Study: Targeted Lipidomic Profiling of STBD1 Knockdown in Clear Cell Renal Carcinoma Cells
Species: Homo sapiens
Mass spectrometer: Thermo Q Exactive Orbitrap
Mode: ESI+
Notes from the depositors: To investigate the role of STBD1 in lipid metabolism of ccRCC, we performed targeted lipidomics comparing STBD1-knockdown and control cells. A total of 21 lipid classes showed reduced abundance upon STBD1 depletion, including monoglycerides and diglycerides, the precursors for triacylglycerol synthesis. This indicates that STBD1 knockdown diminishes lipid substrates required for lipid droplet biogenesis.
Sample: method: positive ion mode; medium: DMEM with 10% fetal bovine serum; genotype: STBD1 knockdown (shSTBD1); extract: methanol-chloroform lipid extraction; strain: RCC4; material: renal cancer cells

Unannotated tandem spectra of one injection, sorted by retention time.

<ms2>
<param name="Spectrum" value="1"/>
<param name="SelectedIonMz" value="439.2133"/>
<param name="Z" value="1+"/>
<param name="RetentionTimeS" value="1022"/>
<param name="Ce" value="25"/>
<productMz>88.1127 102.1284 230.2544 289.1985</productMz>
<y>300 1000 43 39</y>
</ms2>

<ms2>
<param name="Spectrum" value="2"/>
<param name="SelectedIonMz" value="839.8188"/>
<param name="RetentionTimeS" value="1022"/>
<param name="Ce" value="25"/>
<productMz>85.1019 230.1204 290.9844 414.7508 537.5191 539.5268 564.5476 565.5431 566.5490</productMz>
<y>850 552 347 369 469 515 403 1000 562</y>
</ms2>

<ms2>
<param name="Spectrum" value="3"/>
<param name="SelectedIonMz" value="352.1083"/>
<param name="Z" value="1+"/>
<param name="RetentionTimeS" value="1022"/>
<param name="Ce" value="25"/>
<productMz>102.1283 107.1464 335.2937</productMz>
<y>1000 21 33</y>
</ms2>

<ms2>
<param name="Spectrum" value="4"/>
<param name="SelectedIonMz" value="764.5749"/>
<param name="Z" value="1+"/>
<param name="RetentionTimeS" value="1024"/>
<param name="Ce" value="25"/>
<productMz>102.1283</productMz>
<y>1000</y>
</ms2>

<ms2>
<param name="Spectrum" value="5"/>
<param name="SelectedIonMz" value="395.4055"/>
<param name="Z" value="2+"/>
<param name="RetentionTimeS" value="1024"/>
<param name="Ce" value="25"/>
<productMz>118.0781 205.7365 250.8523 337.8496 353.4568 360.3814 386.8922 387.3935 395.4058 475.1791 522.5945 580.3977 580.4816 732.7454</productMz>
<y>31 36 31 123 35 36 1000 316 948 31 44 65 77 83</y>
</ms2>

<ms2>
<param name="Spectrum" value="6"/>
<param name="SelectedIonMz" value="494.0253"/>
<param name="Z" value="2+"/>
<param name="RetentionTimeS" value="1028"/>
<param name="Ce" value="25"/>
<productMz>97.4818 141.1024 282.3157 283.3193 327.3739 353.3702 472.5044 473.0061 485.5114 494.0225 565.6393 660.6767 705.7356 706.7415</productMz>
<y>137 153 1000 98 233 266 749 328 116 151 160 201 606 129</y>
</ms2>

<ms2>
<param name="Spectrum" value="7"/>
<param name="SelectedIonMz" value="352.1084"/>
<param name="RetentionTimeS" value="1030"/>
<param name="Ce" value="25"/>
<productMz>76.8072 80.7630 97.4819 102.1283 230.0339</productMz>
<y>34 39 251 1000 49</y>
</ms2>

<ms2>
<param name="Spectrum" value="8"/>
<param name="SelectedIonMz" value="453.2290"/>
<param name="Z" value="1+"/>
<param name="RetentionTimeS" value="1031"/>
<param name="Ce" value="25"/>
<productMz>97.4813 102.1283</productMz>
<y>36 1000</y>
</ms2>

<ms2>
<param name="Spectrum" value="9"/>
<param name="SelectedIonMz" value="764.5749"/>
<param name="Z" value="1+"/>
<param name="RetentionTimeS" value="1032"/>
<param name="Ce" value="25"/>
<productMz>102.1283</productMz>
<y>1000</y>
</ms2>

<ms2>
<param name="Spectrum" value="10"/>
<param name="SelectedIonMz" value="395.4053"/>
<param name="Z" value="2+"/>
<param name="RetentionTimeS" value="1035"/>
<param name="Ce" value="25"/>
<productMz>89.0611 97.4802 97.4870 213.3952 337.8478 340.1750 377.0522 386.8921 387.3940 395.4056 466.6568 522.6053 603.7045 733.7469</productMz>
<y>33 163 70 37 87 33 37 1000 154 997 38 36 37 47</y>
</ms2>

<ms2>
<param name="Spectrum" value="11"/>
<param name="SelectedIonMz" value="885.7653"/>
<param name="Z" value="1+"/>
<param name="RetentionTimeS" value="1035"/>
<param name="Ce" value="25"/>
<productMz>124.9114 158.8842 226.1902 258.2476 429.1192 845.3361</productMz>
<y>748 678 723 800 998 1000</y>
</ms2>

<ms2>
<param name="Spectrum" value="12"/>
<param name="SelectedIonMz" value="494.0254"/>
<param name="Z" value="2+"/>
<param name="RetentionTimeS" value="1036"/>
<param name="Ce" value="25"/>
<productMz>141.1024 282.3156 327.3734 331.8526 353.3719 456.9833 472.5041 473.0056 494.0250 565.6380 660.6748 662.6943 705.7344 706.7433</productMz>
<y>193 1000 289 131 192 118 786 320 129 205 250 115 535 115</y>
</ms2>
